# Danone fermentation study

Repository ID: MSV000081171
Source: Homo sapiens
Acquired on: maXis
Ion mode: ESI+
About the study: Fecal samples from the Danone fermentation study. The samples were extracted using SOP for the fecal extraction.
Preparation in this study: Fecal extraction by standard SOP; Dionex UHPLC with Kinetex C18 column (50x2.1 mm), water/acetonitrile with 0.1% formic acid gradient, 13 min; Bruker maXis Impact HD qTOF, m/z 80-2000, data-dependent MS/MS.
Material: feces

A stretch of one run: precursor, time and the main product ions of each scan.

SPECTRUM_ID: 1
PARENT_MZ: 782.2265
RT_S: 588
|m/z|rel_int|
|---:|---:|
|81.0309|24|
|87.0448|36|
|117.0926|30|
|175.1301|31|
|247.8316|25|
|273.1854|16|
|306.2065|20|
|467.8145|20|
|496.3318|32|
|505.3406|17|
|525.3530|16|
|525.8434|23|
|641.4406|33|
|776.8616|18|
|778.5178|21|
|779.4979|21|
|779.5440|30|
|779.6075|20|
|780.5234|20|
|780.5729|30|
|782.2229|100|
$$$$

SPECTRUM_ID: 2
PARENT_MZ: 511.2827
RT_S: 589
|m/z|rel_int|
|---:|---:|
|85.1043|6|
|87.0435|3|
|88.0734|4|
|129.0700|5|
|142.9077|10|
|142.9379|100|
|143.9370|8|
|147.0738|5|
|160.9502|8|
|190.8960|5|
|227.1402|4|
|238.9658|5|
|243.0808|4|
|254.2211|4|
|271.2796|4|
|281.2893|4|
|282.2755|9|
|423.3403|4|
|434.3991|4|
|508.2931|4|
|509.4973|9|
|511.2764|13|
$$$$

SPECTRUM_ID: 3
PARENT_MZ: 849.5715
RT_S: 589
|m/z|rel_int|
|---:|---:|
|81.0330|4|
|101.0960|6|
|117.0906|5|
|235.1669|4|
|322.7359|4|
|371.2396|5|
|563.9587|5|
|565.4257|4|
|675.9883|10|
|677.5223|5|
|679.5269|12|
|805.5267|7|
|808.0010|56|
|809.0231|7|
|826.5746|12|
|827.5812|7|
|845.5784|4|
|845.6687|5|
|846.5928|5|
|847.1045|11|
|847.6019|22|
|849.5723|100|
$$$$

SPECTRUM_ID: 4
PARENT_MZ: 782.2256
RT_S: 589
|m/z|rel_int|
|---:|---:|
|87.0443|27|
|99.0798|20|
|101.0955|19|
|157.1021|22|
|175.1334|16|
|186.1314|17|
|273.1796|17|
|305.8734|24|
|383.2471|16|
|389.2520|17|
|421.9617|22|
|447.2898|18|
|496.8383|21|
|554.8948|18|
|679.4585|36|
|693.9798|26|
|737.5098|20|
|778.9273|21|
|779.4445|18|
|779.5280|29|
|780.2360|26|
|782.2198|100|
$$$$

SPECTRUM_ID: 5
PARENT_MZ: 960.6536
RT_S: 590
|m/z|rel_int|
|---:|---:|
|87.0444|3|
|99.0800|2|
|115.0749|1|
|117.0905|1|
|175.1363|2|
|389.2550|1|
|447.2956|2|
|563.3810|2|
|621.4172|2|
|679.4648|2|
|737.5022|2|
|738.5061|1|
|795.5405|2|
|911.6328|2|
|936.6434|2|
|937.1452|3|
|937.6400|2|
|957.1674|8|
|957.6655|8|
|958.1835|16|
|958.6896|18|
|960.6642|100|
$$$$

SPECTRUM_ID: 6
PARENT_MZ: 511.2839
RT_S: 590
|m/z|rel_int|
|---:|---:|
|89.0596|6|
|90.9769|5|
|142.9127|7|
|142.9398|100|
|144.0852|9|
|144.9362|7|
|157.0981|5|
|160.9425|5|
|195.1251|7|
|200.1364|5|
|214.9534|6|
|215.1428|6|
|216.8080|7|
|254.2500|21|
|259.0492|6|
|271.2777|5|
|282.2870|7|
|345.1727|7|
|469.3344|6|
|508.4757|6|
|509.2577|9|
|509.5025|7|
$$$$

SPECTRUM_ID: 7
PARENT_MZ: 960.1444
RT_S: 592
|m/z|rel_int|
|---:|---:|
|87.0436|9|
|117.0897|2|
|215.1502|2|
|233.1753|3|
|563.3643|2|
|621.4191|3|
|679.4579|3|
|737.5135|3|
|738.5024|2|
|795.5397|3|
|853.5716|2|
|936.6438|5|
|937.1407|6|
|937.6393|3|
|938.1460|2|
|949.6757|2|
|956.1942|2|
|956.6167|2|
|957.1608|16|
|957.6614|23|
|958.1819|27|
|960.1398|100|
$$$$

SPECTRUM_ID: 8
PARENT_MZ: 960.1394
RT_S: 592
|m/z|rel_int|
|---:|---:|
|81.0300|2|
|87.0448|9|
|117.0914|3|
|200.1207|1|
|203.1261|2|
|417.2482|1|
|505.3337|2|
|563.3740|2|
|621.4164|2|
|622.4234|2|
|679.4560|1|
|737.4921|2|
|936.6347|6|
|937.1445|6|
|937.6453|4|
|955.7066|2|
|956.2079|2|
|957.1643|23|
|957.3130|2|
|957.6652|21|
|958.1777|29|
|960.1439|100|
$$$$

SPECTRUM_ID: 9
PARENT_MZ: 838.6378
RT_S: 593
|m/z|rel_int|
|---:|---:|
|99.0796|9|
|101.0939|7|
|176.1359|8|
|233.1729|11|
|325.8904|7|
|438.2863|9|
|525.3507|9|
|621.4313|8|
|737.4929|8|
|782.8382|6|
|783.5421|9|
|783.8863|13|
|784.2156|21|
|784.5407|18|
|795.5378|7|
|834.7009|7|
|835.5744|7|
|836.0597|8|
|836.5530|10|
|836.5838|11|
|837.0750|7|
|838.6320|100|
$$$$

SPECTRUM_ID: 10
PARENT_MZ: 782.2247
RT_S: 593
|m/z|rel_int|
|---:|---:|
|81.0317|21|
|99.0788|18|
|117.0915|32|
|175.1343|47|
|389.2488|18|
|438.2874|18|
|447.2934|32|
|453.3063|17|
|467.3071|23|
|505.3418|18|
|525.3578|17|
|554.3666|17|
|583.3878|18|
|612.4084|18|
|641.4529|18|
|693.9885|27|
|710.5380|18|
|738.5070|17|
|779.5133|37|
|779.5634|24|
|780.5613|26|
|782.2179|100|
$$$$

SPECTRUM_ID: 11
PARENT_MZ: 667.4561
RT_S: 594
|m/z|rel_int|
|---:|---:|
|87.0432|15|
|101.0739|9|
|117.0910|8|
|175.1338|13|
|265.2516|7|
|282.2831|9|
|312.2977|7|
|325.2292|10|
|351.2252|8|
|364.2526|7|
|387.2485|8|
|437.2212|8|
|499.3750|12|
|505.3282|8|
|623.0242|7|
|652.6199|14|
|664.4375|10|
|665.1248|8|
|665.4690|18|
|665.5789|35|
|665.8115|14|
|667.4578|100|
$$$$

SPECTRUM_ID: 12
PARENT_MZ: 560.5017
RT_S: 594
|m/z|rel_int|
|---:|---:|
|90.9755|3|
|209.7926|3|
|222.0457|4|
|222.9792|3|
|250.1510|4|
|264.2712|2|
|281.0480|3|
|282.2751|3|
|293.0678|3|
|337.0975|3|
|337.1333|3|
|369.2213|3|
|380.1836|4|
|511.2860|2|
|515.3242|11|
|521.5032|3|
|538.7762|3|
|546.5250|4|
|557.4437|8|
|557.4904|4|
|558.6722|3|
|560.4998|100|
$$$$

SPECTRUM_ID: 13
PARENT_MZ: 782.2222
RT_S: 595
|m/z|rel_int|
|---:|---:|
|117.0893|22|
|157.1239|20|
|186.1202|19|
|215.1400|24|
|233.1761|24|
|286.8598|30|
|371.2411|24|
|409.2655|20|
|438.2869|31|
|447.2946|25|
|496.3268|29|
|505.3463|36|
|525.3484|20|
|563.3729|27|
|621.4182|20|
|679.4584|28|
|693.9817|19|
|737.4997|47|
|777.5117|25|
|779.5089|19|
|782.2203|100|
$$$$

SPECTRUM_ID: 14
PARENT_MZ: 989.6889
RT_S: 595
|m/z|rel_int|
|---:|---:|
|157.1288|2|
|233.1752|2|
|241.1048|2|
|329.1921|2|
|389.2460|3|
|447.2896|3|
|505.3339|3|
|543.3534|2|
|621.4035|3|
|621.4240|3|
|737.5024|3|
|783.5634|2|
|783.8789|2|
|795.5414|3|
|883.0074|2|
|911.6199|2|
|986.2037|3|
|986.6942|4|
|986.9995|2|
|987.2106|13|
|987.7103|14|
|989.6865|100|
$$$$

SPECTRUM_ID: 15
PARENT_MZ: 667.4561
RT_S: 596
|m/z|rel_int|
|---:|---:|
|81.0328|2|
|99.0809|4|
|117.0910|7|
|175.1345|4|
|186.1242|8|
|215.1472|2|
|233.1764|2|
|244.1717|3|
|267.1744|2|
|300.2921|2|
|305.8783|3|
|313.2005|2|
|447.2965|6|
|467.3098|3|
|652.6265|4|
|665.1180|3|
|665.4526|3|
|665.5658|7|
|665.8088|6|
|667.4554|100|
$$$$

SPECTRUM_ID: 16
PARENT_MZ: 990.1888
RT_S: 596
|m/z|rel_int|
|---:|---:|
|99.0828|3|
|115.0780|2|
|117.0914|4|
|186.1215|4|
|291.2141|2|
|365.1377|3|
|491.3416|2|
|563.3666|3|
|679.4599|2|
|737.5041|2|
|783.5397|2|
|961.1694|2|
|966.6533|2|
|986.1993|3|
|986.6844|4|
|987.0176|2|
|987.2053|15|
|987.7072|13|
|987.9454|2|
|988.2106|6|
|988.6765|24|
|990.1859|100|
$$$$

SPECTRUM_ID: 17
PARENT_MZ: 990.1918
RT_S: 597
|m/z|rel_int|
|---:|---:|
|81.0318|3|
|117.0925|2|
|157.1310|2|
|175.1330|2|
|389.2572|2|
|505.2851|2|
|514.4031|1|
|563.3804|2|
|621.4115|2|
|793.5172|1|
|853.5803|2|
|854.5856|1|
|966.1722|2|
|986.2029|4|
|986.6985|6|
|987.2052|21|
|987.3981|2|
|987.7066|21|
|988.2144|15|
|988.3179|1|
|988.6830|24|
|990.1906|100|
$$$$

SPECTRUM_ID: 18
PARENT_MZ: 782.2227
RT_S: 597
|m/z|rel_int|
|---:|---:|
|87.0421|17|
|117.0928|28|
|262.2518|18|
|389.2587|18|
|438.2857|25|
|447.2856|29|
|467.3027|23|
|467.8070|20|
|505.3335|25|
|525.3517|25|
|563.3772|26|
|583.3893|29|
|679.4678|18|
|694.0074|18|
|737.4965|21|
|776.5450|20|
|779.5261|41|
|779.5884|18|
|779.6313|24|
|780.5652|20|
|782.2244|100|
$$$$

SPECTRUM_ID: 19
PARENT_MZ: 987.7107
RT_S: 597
|m/z|rel_int|
|---:|---:|
|87.0416|29|
|99.0802|23|
|117.0910|53|
|159.1366|23|
|313.2041|20|
|445.2788|19|
|447.2982|23|
|505.3339|32|
|621.4318|21|
|679.4512|46|
|737.5212|25|
|738.5049|26|
|795.5318|23|
|853.5809|18|
|854.6091|20|
|911.6302|33|
|912.6274|21|
|928.3196|18|
|984.7260|24|
|985.2321|21|
|986.2027|29|
|987.7091|100|
$$$$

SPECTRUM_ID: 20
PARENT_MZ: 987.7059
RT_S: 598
|m/z|rel_int|
|---:|---:|
|87.0443|17|
|117.0904|22|
|175.1321|14|
|186.1260|10|
|371.2476|8|
|505.3298|13|
|506.3388|15|
|563.3849|18|
|621.4296|13|
|737.4933|9|
|795.5563|13|
|853.5737|15|
|854.5947|22|
|911.6344|8|
|965.6559|10|
|969.6646|12|
|984.7151|8|
|985.1974|10|
|985.7441|12|
|986.0806|9|
|986.1934|35|
|987.7072|100|
$$$$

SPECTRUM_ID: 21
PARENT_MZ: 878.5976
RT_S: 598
|m/z|rel_int|
|---:|---:|
|99.0797|6|
|101.0972|4|
|123.0463|4|
|157.1226|15|
|217.0998|5|
|255.1611|7|
|264.1735|4|
|316.1924|6|
|597.4370|5|
|666.7098|5|
|839.5239|4|
|855.5922|16|
|856.0938|12|
|874.0937|10|
|874.2314|5|
|874.5906|7|
|875.1140|5|
|876.1185|27|
|876.5408|8|
|876.6200|28|
|876.7103|8|
|878.5972|100|
$$$$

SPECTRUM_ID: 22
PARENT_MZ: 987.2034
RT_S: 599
|m/z|rel_int|
|---:|---:|
|87.0429|30|
|175.1376|14|
|203.1242|14|
|233.1729|10|
|244.1687|9|
|331.2162|9|
|389.2491|12|
|487.3171|17|
|561.3610|9|
|621.4131|13|
|622.4150|10|
|679.4597|21|
|737.5115|16|
|795.5423|12|
|911.6230|15|
|965.6442|10|
|966.1714|18|
|983.7469|11|
|984.2076|10|
|984.7400|20|
|985.2338|11|
|987.2172|100|
$$$$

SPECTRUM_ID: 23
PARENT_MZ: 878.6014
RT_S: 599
|m/z|rel_int|
|---:|---:|
|117.0876|5|
|157.1207|6|
|206.1417|4|
|235.1610|5|
|325.2300|5|
|567.3525|4|
|667.4344|4|
|855.5988|8|
|856.0953|9|
|856.5867|12|
|858.0789|3|
|864.5692|4|
|874.6122|5|
|874.9448|6|
|875.1198|5|
|875.6415|4|
|875.6924|4|
|875.9181|4|
|875.9974|4|
|876.1264|16|
|876.6158|24|
|878.5980|100|
$$$$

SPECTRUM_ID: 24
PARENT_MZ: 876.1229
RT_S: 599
|m/z|rel_int|
|---:|---:|
|157.1227|24|
|386.1061|8|
|533.2554|21|
|534.2637|9|
|559.5197|12|
|592.2706|9|
|593.2813|30|
|594.2786|37|
|595.2879|11|
|603.4125|9|
|806.6468|9|
|853.1035|9|
|855.5986|25|
|856.1104|16|
|857.0911|9|
|872.5768|100|
|873.0809|61|
|873.5814|46|
|873.6893|9|
|874.1002|51|
|874.6118|14|
|876.1216|24|
$$$$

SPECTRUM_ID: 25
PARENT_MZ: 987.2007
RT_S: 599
|m/z|rel_int|
|---:|---:|
|81.0319|8|
|87.0452|20|
|117.0927|8|
|157.1216|6|
|389.2452|6|
|447.2924|11|
|505.3378|8|
|621.4212|9|
|679.4655|12|
|680.4611|8|
|737.5002|16|
|738.4807|6|
|795.5358|10|
|853.5916|9|
|911.6302|8|
|965.6561|15|
|966.1735|6|
|966.6555|8|
|983.7109|7|
|984.7177|11|
|985.2314|8|
|987.2033|100|
$$$$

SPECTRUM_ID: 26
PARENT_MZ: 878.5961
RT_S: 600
|m/z|rel_int|
|---:|---:|
|81.0714|4|
|115.0756|4|
|157.1244|7|
|177.1215|4|
|264.1976|4|
|415.2954|4|
|566.4283|4|
|596.4012|7|
|827.0755|4|
|855.5964|6|
|856.0840|7|
|857.5784|7|
|871.6697|4|
|874.5728|6|
|874.6857|8|
|875.1248|6|
|875.5710|6|
|875.6483|5|
|876.1192|19|
|876.6113|35|
|876.7126|7|
|878.5955|100|
$$$$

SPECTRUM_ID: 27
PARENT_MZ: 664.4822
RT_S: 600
|m/z|rel_int|
|---:|---:|
|81.0295|39|
|87.0439|40|
|99.0807|57|
|117.0908|100|
|157.1205|34|
|175.1352|65|
|186.1225|57|
|215.1458|39|
|233.1754|37|
|247.8281|42|
|267.1771|66|
|305.8698|56|
|331.2115|34|
|344.9001|47|
|363.9142|35|
|380.2496|40|
|389.2545|42|
|409.2690|36|
|447.2906|76|
|505.3386|50|
|621.4182|50|
|661.4556|39|
$$$$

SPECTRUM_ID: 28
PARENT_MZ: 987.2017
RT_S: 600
|m/z|rel_int|
|---:|---:|
|87.0443|11|
|115.0747|6|
|117.0912|13|
|157.1223|6|
|175.1361|6|
|200.1248|7|
|505.3394|8|
|563.3840|6|
|621.4205|10|
|679.4692|7|
|737.5172|9|
|738.5034|9|
|795.5432|6|
|853.5847|12|
|911.6384|7|
|965.6575|12|
|966.1559|14|
|966.6738|7|
|983.7149|8|
|984.7234|12|
|985.2175|12|
|987.2038|100|
$$$$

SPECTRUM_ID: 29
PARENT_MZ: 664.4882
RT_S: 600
|m/z|rel_int|
|---:|---:|
|81.0311|55|
|87.0444|62|
|101.0963|39|
|117.0899|60|
|175.1312|64|
|186.1248|58|
|229.1396|32|
|233.1763|35|
|247.8336|39|
|267.1754|50|
|305.8766|31|
|306.2087|39|
|313.1930|31|
|363.9146|32|
|380.2483|62|
|389.2484|100|
|447.2951|39|
|467.3098|70|
|467.8087|44|
|505.3311|56|
|621.4243|45|
|661.4540|58|
$$$$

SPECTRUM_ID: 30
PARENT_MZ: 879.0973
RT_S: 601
|m/z|rel_int|
|---:|---:|
|81.0283|5|
|99.0803|6|
|157.1217|8|
|215.1623|12|
|216.1737|4|
|467.3063|4|
|597.4094|5|
|621.9391|5|
|835.5977|6|
|855.6027|16|
|856.0941|15|
|856.5829|13|
|872.6969|5|
|874.6157|5|
|874.9305|4|
|875.0978|5|
|875.6048|5|
|876.1171|33|
|876.6159|24|
|876.7200|6|
|877.1294|12|
|879.0964|100|
$$$$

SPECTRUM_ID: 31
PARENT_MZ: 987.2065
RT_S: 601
|m/z|rel_int|
|---:|---:|
|87.0436|25|
|117.0905|6|
|175.1328|8|
|331.2133|5|
|505.3365|5|
|563.3752|7|
|621.4172|7|
|679.4615|8|
|737.5008|8|
|738.5024|6|
|795.5457|6|
|853.5854|6|
|902.0859|5|
|911.6311|6|
|965.6540|9|
|966.1528|9|
|966.6644|8|
|983.7016|9|
|984.2089|6|
|984.7224|9|
|985.2399|9|
|987.2009|100|
$$$$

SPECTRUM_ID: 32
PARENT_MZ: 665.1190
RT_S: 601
|m/z|rel_int|
|---:|---:|
|81.0313|48|
|87.0444|65|
|99.0803|57|
|117.0900|97|
|186.1221|41|
|215.1443|68|
|233.1763|59|
|244.1640|40|
|247.8344|45|
|267.1803|54|
|273.1844|44|
|305.8713|100|
|306.2061|44|
|380.2443|40|
|389.2476|37|
|438.2905|36|
|467.3025|36|
|467.8098|37|
|496.3307|42|
|503.3232|37|
|563.3745|45|
|621.4136|69|
$$$$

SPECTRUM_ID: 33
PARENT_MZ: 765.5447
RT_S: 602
|m/z|rel_int|
|---:|---:|
|101.0716|100|
|101.0941|11|
|108.0850|16|
|115.0733|12|
|137.1080|23|
|145.0793|9|
|175.1355|10|
|308.2074|9|
|365.1440|13|
|421.2388|10|
|425.2194|16|
|485.2949|10|
|557.8954|9|
|667.7869|11|
|762.5167|29|
|762.6015|11|
|762.8647|11|
|763.0158|23|
|763.5146|56|
|763.8491|15|
|764.0206|16|
|765.5520|54|
$$$$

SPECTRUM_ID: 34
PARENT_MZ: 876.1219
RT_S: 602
|m/z|rel_int|
|---:|---:|
|101.0765|18|
|157.1319|9|
|277.1783|10|
|371.2437|17|
|533.2496|31|
|534.2480|33|
|593.2223|14|
|593.2864|15|
|594.2824|26|
|595.2767|16|
|718.4823|9|
|849.5782|14|
|855.5935|19|
|856.0882|12|
|856.5919|20|
|872.5834|100|
|872.8315|9|
|873.0776|60|
|873.4822|10|
|873.5995|88|
|874.0897|46|
|874.5829|30|
$$$$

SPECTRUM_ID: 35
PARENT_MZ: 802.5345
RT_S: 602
|m/z|rel_int|
|---:|---:|
|87.0447|42|
|115.0726|9|
|117.0892|8|
|175.1329|15|
|200.1279|15|
|233.1742|9|
|261.1719|6|
|273.1879|11|
|319.7296|6|
|582.8830|8|
|667.4377|7|
|668.1553|6|
|674.7511|8|
|711.4677|8|
|742.4854|7|
|783.8736|12|
|798.8995|7|
|799.2461|10|
|799.5423|19|
|800.5573|59|
|800.8948|44|
|802.5401|100|
$$$$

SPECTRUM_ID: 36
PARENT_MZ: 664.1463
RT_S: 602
|m/z|rel_int|
|---:|---:|
|81.0295|55|
|87.0441|61|
|99.0813|74|
|117.0914|81|
|175.1319|55|
|215.1440|35|
|233.1752|46|
|247.8283|62|
|267.1789|44|
|273.1865|51|
|286.8565|41|
|306.2037|34|
|325.2213|51|
|389.2520|100|
|438.2912|67|
|438.7921|44|
|447.2909|58|
|467.3130|37|
|496.3309|34|
|505.3345|46|
|563.3824|40|
|621.4182|46|
$$$$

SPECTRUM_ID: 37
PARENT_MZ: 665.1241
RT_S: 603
|m/z|rel_int|
|---:|---:|
|81.0304|46|
|87.0444|93|
|99.0807|47|
|117.0905|76|
|186.1249|94|
|206.1380|41|
|215.1484|63|
|233.1733|39|
|247.8298|67|
|267.1772|100|
|273.1852|40|
|305.8704|80|
|306.2054|51|
|325.2198|63|
|389.2536|42|
|409.2683|40|
|438.2885|49|
|447.2907|39|
|467.3082|51|
|563.3741|47|
|621.4167|66|
|665.1210|39|
$$$$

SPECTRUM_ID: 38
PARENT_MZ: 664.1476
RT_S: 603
|m/z|rel_int|
|---:|---:|
|87.0441|100|
|99.0793|37|
|117.0901|58|
|175.1351|30|
|186.1265|72|
|233.1734|28|
|247.8300|51|
|273.1873|31|
|302.2080|29|
|305.8725|29|
|325.2172|36|
|380.2459|31|
|389.2526|29|
|408.2610|34|
|438.2940|35|
|447.2921|47|
|467.3129|30|
|496.3293|41|
|505.3379|34|
|525.3604|31|
|563.3839|45|
|621.4284|57|
$$$$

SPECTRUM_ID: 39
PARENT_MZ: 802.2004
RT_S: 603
|m/z|rel_int|
|---:|---:|
|81.0319|12|
|87.0441|37|
|99.0380|7|
|244.1667|13|
|271.1431|7|
|295.8522|8|
|325.1681|7|
|452.5286|8|
|457.2977|7|
|649.4213|9|
|652.4406|8|
|701.4932|7|
|737.5356|7|
|745.5060|7|
|780.2053|9|
|784.2186|8|
|785.0018|8|
|798.6309|8|
|799.5961|9|
|799.9133|12|
|800.5593|41|
|802.2054|100|
$$$$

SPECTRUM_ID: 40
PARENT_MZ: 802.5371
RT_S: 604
|m/z|rel_int|
|---:|---:|
|87.0429|12|
|99.0781|6|
|117.0883|10|
|157.1048|6|
|175.1360|8|
|233.1763|5|
|325.2181|8|
|417.2493|7|
|547.1733|5|
|557.4177|8|
|593.4014|6|
|737.5486|6|
|778.0676|5|
|783.5385|7|
|798.6507|7|
|799.2181|6|
|799.5217|9|
|799.5825|6|
|800.5541|24|
|800.8817|30|
|801.0222|7|
|802.5398|100|
$$$$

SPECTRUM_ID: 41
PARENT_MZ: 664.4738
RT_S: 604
|m/z|rel_int|
|---:|---:|
|81.0303|50|
|87.0421|77|
|101.0956|65|
|117.0903|74|
|175.1323|77|
|186.1253|100|
|215.1461|53|
|244.1648|40|
|267.1774|90|
|305.8701|45|
|325.2194|70|
|380.2449|36|
|389.2544|64|
|429.2766|43|
|447.2918|86|
|448.2974|43|
|496.3245|46|
|505.3362|75|
|563.3737|76|
|621.4228|62|
|622.4266|50|
|661.4519|78|
$$$$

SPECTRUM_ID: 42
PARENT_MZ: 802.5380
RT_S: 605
|m/z|rel_int|
|---:|---:|
|87.0455|11|
|117.0946|7|
|145.0872|5|
|175.1328|6|
|203.1268|8|
|233.1725|9|
|258.1550|7|
|259.1372|4|
|481.3235|6|
|495.3047|5|
|762.5147|6|
|783.8923|9|
|787.1896|8|
|787.8815|5|
|798.9000|6|
|799.0328|5|
|799.5635|20|
|800.0385|5|
|800.5425|36|
|800.7133|6|
|800.8845|39|
|802.5392|100|
$$$$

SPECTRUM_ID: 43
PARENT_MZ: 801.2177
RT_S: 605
|m/z|rel_int|
|---:|---:|
|87.0453|66|
|117.0928|41|
|200.1193|55|
|203.1309|36|
|287.1867|36|
|307.9524|24|
|329.1961|26|
|417.2366|25|
|478.5470|25|
|496.3400|27|
|503.3213|26|
|533.3402|25|
|618.1816|23|
|662.5975|30|
|719.8521|32|
|783.7668|24|
|786.8672|24|
|798.6084|22|
|798.8966|46|
|799.3672|26|
|799.5365|41|
|801.2241|100|
$$$$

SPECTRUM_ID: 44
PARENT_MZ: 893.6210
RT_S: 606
|m/z|rel_int|
|---:|---:|
|87.0431|10|
|99.0828|10|
|101.0728|8|
|147.1175|7|
|157.1213|26|
|175.1350|17|
|193.1233|8|
|274.1791|9|
|291.2268|8|
|533.1882|7|
|579.4006|10|
|718.3046|8|
|723.5596|11|
|724.5346|9|
|842.2549|14|
|873.0891|14|
|890.2764|11|
|891.1531|36|
|891.6487|36|
|891.7122|12|
|891.9954|10|
|893.6199|100|
$$$$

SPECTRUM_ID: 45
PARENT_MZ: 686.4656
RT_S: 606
|m/z|rel_int|
|---:|---:|
|87.0448|24|
|101.0727|29|
|108.0779|19|
|117.0908|28|
|186.1270|17|
|247.1556|18|
|255.1600|22|
|283.2053|19|
|363.9128|18|
|525.3552|24|
|616.5231|25|
|639.6268|22|
|647.0995|17|
|667.4578|100|
|668.1321|28|
|677.4651|17|
|683.4536|40|
|683.5387|23|
|684.3707|29|
|684.4746|52|
|684.5934|34|
|684.9188|23|
$$$$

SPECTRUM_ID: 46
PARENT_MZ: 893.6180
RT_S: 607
|m/z|rel_int|
|---:|---:|
|99.0796|8|
|117.0904|7|
|119.0946|5|
|133.0895|5|
|157.1308|6|
|175.1365|6|
|200.1235|4|
|302.2029|5|
|337.1071|8|
|444.6768|8|
|574.8864|5|
|663.4555|5|
|727.4614|6|
|750.5834|5|
|783.8700|8|
|815.5525|5|
|841.9108|7|
|859.3655|5|
|889.8415|6|
|891.1338|10|
|891.6426|26|
|893.6163|100|
$$$$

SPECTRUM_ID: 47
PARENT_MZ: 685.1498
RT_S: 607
|m/z|rel_int|
|---:|---:|
|87.0429|41|
|117.0915|100|
|118.0960|35|
|165.0548|32|
|175.1317|46|
|186.1270|58|
|215.0583|35|
|231.1528|37|
|286.8612|37|
|312.1900|37|
|329.2031|33|
|337.0941|43|
|363.9061|42|
|409.7577|31|
|585.4175|37|
|667.4550|32|
|677.8065|33|
|682.4583|34|
|682.5688|40|
|683.4512|74|
|683.5552|32|
|685.1514|82|
$$$$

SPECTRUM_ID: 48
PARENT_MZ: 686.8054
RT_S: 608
|m/z|rel_int|
|---:|---:|
|87.0470|6|
|99.0800|7|
|115.0727|6|
|117.0917|6|
|175.1355|7|
|233.1747|8|
|305.8743|6|
|329.1933|6|
|351.2209|8|
|389.2392|6|
|496.3251|7|
|518.7004|6|
|640.4402|5|
|667.4601|17|
|667.7886|14|
|683.4532|11|
|684.4572|11|
|685.1428|19|
|686.8032|100|
$$$$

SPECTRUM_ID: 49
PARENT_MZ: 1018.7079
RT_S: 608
|m/z|rel_int|
|---:|---:|
|166.9530|5|
|177.1184|4|
|241.1432|4|
|279.0975|5|
|407.2465|4|
|661.4144|5|
|669.8625|5|
|677.4254|4|
|736.5001|4|
|784.0233|5|
|829.4712|4|
|989.6809|5|
|990.1761|6|
|990.6982|7|
|1014.8627|4|
|1015.1458|5|
|1015.7242|13|
|1016.2263|12|
|1016.5076|4|
|1016.6855|6|
|1016.7637|4|
|1018.7023|100|
$$$$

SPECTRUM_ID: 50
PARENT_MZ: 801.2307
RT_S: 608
|m/z|rel_int|
|---:|---:|
|87.0443|100|
|101.0976|26|
|117.0885|43|
|203.1295|38|
|287.1876|28|
|315.2122|21|
|342.2023|28|
|389.2484|21|
|467.8113|27|
|473.2752|22|
|514.8748|27|
|583.3830|24|
|612.3389|20|
|655.4213|21|
|725.3044|21|
|759.5205|25|
|787.5306|26|
|797.6655|26|
|798.5856|28|
|798.9055|29|
|799.5342|33|
|799.6381|38|
$$$$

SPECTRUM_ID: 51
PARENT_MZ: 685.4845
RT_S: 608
|m/z|rel_int|
|---:|---:|
|87.0471|46|
|115.0740|45|
|116.0793|35|
|117.0864|53|
|175.1281|80|
|200.1190|44|
|215.1490|35|
|233.1811|37|
|247.8329|54|
|325.2275|62|
|387.2394|62|
|434.1848|37|
|503.3171|37|
|505.3272|45|
|621.4194|100|
|667.8353|45|
|668.1182|37|
|678.2108|36|
|682.1157|37|
|683.5256|59|
|683.5622|43|
$$$$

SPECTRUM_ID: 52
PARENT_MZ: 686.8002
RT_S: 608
|m/z|rel_int|
|---:|---:|
|81.0331|4|
|99.0788|5|
|115.0752|6|
|117.0902|10|
|145.0829|7|
|176.1382|4|
|186.1275|4|
|215.1440|4|
|247.1579|3|
|267.1778|7|
|302.2058|3|
|306.2097|5|
|343.8980|6|
|447.2942|5|
|448.3225|3|
|496.8420|4|
|680.1490|3|
|683.4625|4|
|683.5250|5|
|684.4910|4|
|684.8224|3|
|686.8030|100|
$$$$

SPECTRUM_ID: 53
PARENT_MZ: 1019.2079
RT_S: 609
|m/z|rel_int|
|---:|---:|
|81.0324|4|
|87.0398|6|
|99.0802|5|
|678.4332|4|
|679.4723|5|
|912.6164|5|
|933.1139|5|
|956.5794|5|
|994.6862|6|
|1015.2167|18|
|1015.6143|5|
|1015.7327|10|
|1016.1103|7|
|1016.1568|5|
|1016.2275|13|
|1016.7380|24|
|1017.1953|6|
|1017.2465|7|
|1017.3504|5|
|1017.5402|6|
|1017.6919|69|
|1019.2042|100|
$$$$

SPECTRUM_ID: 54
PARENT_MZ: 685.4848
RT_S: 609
|m/z|rel_int|
|---:|---:|
|81.0324|43|
|87.0461|83|
|115.0750|44|
|186.1254|36|
|229.1490|38|
|244.1607|100|
|247.8272|35|
|318.9980|38|
|331.2295|44|
|365.1410|38|
|367.1528|38|
|421.2552|43|
|429.2742|47|
|438.2977|51|
|467.3225|76|
|496.8311|35|
|552.9094|37|
|621.4249|51|
|679.4865|37|
|683.5018|49|
|683.5408|46|
|683.9597|72|
$$$$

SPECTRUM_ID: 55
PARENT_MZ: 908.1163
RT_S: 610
|m/z|rel_int|
|---:|---:|
|81.0326|9|
|216.1393|7|
|247.1693|6|
|343.2050|6|
|371.0833|6|
|418.2853|7|
|586.4249|6|
|596.4028|9|
|597.4111|7|
|792.7843|8|
|802.5190|6|
|863.5526|6|
|864.5974|7|
|884.6064|15|
|885.1391|7|
|904.6401|12|
|904.7335|7|
|905.1469|18|
|905.5422|6|
|905.6312|21|
|905.7485|10|
|908.1154|100|
$$$$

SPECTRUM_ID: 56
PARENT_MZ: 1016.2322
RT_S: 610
|m/z|rel_int|
|---:|---:|
|87.0445|37|
|157.1239|31|
|244.1600|20|
|302.1929|20|
|387.2397|25|
|469.4335|22|
|505.3316|22|
|563.3804|25|
|577.4124|26|
|621.9432|30|
|679.4579|47|
|687.1623|23|
|750.5023|21|
|816.0038|28|
|848.9348|22|
|852.9307|24|
|987.1666|21|
|989.2156|21|
|994.6635|38|
|997.6967|22|
|1012.6643|32|
|1016.2311|100|
$$$$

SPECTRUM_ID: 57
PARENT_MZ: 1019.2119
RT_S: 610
|m/z|rel_int|
|---:|---:|
|81.0318|4|
|87.0441|12|
|203.1248|3|
|261.1697|3|
|388.2347|3|
|563.3721|3|
|795.5408|5|
|835.5625|3|
|912.6342|3|
|977.9902|3|
|995.1840|6|
|1015.2070|7|
|1015.3746|4|
|1015.7036|16|
|1016.0339|3|
|1016.2197|21|
|1016.6815|3|
|1016.7334|10|
|1017.1060|3|
|1017.2236|11|
|1017.6848|57|
|1019.2079|100|
$$$$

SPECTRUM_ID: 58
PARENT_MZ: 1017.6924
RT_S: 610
|m/z|rel_int|
|---:|---:|
|87.0439|5|
|117.0913|6|
|176.1334|4|
|203.1256|10|
|215.1425|4|
|302.2214|5|
|335.1883|4|
|389.2536|5|
|447.2924|5|
|563.3764|7|
|621.4175|9|
|679.4481|5|
|795.5466|6|
|796.5544|4|
|831.5782|5|
|931.1177|6|
|972.1757|4|
|995.1841|7|
|1000.6790|5|
|1015.2108|11|
|1015.6824|7|
|1017.6907|100|
$$$$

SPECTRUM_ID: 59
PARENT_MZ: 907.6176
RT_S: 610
|m/z|rel_int|
|---:|---:|
|87.0451|12|
|157.1184|19|
|200.1456|10|
|235.1551|8|
|283.1679|7|
|363.0222|10|
|599.4252|9|
|686.4589|9|
|714.1563|8|
|848.6527|9|
|884.6168|10|
|885.0988|9|
|885.1422|13|
|887.0870|9|
|891.9711|9|
|903.1118|23|
|903.5902|8|
|904.6100|9|
|905.1390|27|
|905.6516|39|
|905.7203|10|
|907.6259|100|
$$$$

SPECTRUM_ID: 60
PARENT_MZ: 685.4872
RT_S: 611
|m/z|rel_int|
|---:|---:|
|81.0296|41|
|87.0442|100|
|101.0700|29|
|117.0921|82|
|186.1262|46|
|215.1437|34|
|227.8163|28|
|233.1770|39|
|247.8262|25|
|265.1899|26|
|447.2955|50|
|505.3299|28|
|525.3494|27|
|641.4118|22|
|679.4572|33|
|682.5646|27|
$$$$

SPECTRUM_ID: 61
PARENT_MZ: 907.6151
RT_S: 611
|m/z|rel_int|
|---:|---:|
|87.0426|8|
|88.0506|5|
|115.0748|6|
|264.1772|5|
|371.2394|6|
|775.3230|4|
|855.1094|5|
|855.5891|5|
|863.5911|7|
|885.1321|8|
|885.6148|6|
|902.6265|5|
|903.1282|5|
|903.6234|10|
|903.7382|6|
|904.3087|7|
|904.6136|7|
|904.8170|5|
|905.1411|23|
|905.6517|21|
|905.7368|8|
|907.6186|100|
$$$$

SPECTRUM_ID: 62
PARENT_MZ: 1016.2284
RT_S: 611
|m/z|rel_int|
|---:|---:|
|81.0326|19|
|87.0423|46|
|117.0966|15|
|175.1328|24|
|203.1267|14|
|258.1636|17|
|313.1904|18|
|505.3380|33|
|621.4185|20|
|622.4069|14|
|679.4626|19|
|796.5469|22|
|853.5803|22|
|878.5771|15|
|967.4156|13|
|969.6765|27|
|994.6755|30|
|995.1761|52|
|995.6813|24|
|996.2002|18|
|1014.2676|17|
|1016.2298|100|
$$$$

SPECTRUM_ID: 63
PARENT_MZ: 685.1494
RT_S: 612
|m/z|rel_int|
|---:|---:|
|81.0313|52|
|87.0421|51|
|99.0800|35|
|117.0912|100|
|157.1063|31|
|175.1348|30|
|186.1281|54|
|215.1432|27|
|229.1440|55|
|233.1755|46|
|244.1671|56|
|247.8339|26|
|267.1812|42|
|325.2158|34|
|351.2210|26|
|363.9065|35|
|409.2780|28|
|679.4680|54|
|680.4581|39|
|683.5075|28|
|685.1526|78|
$$$$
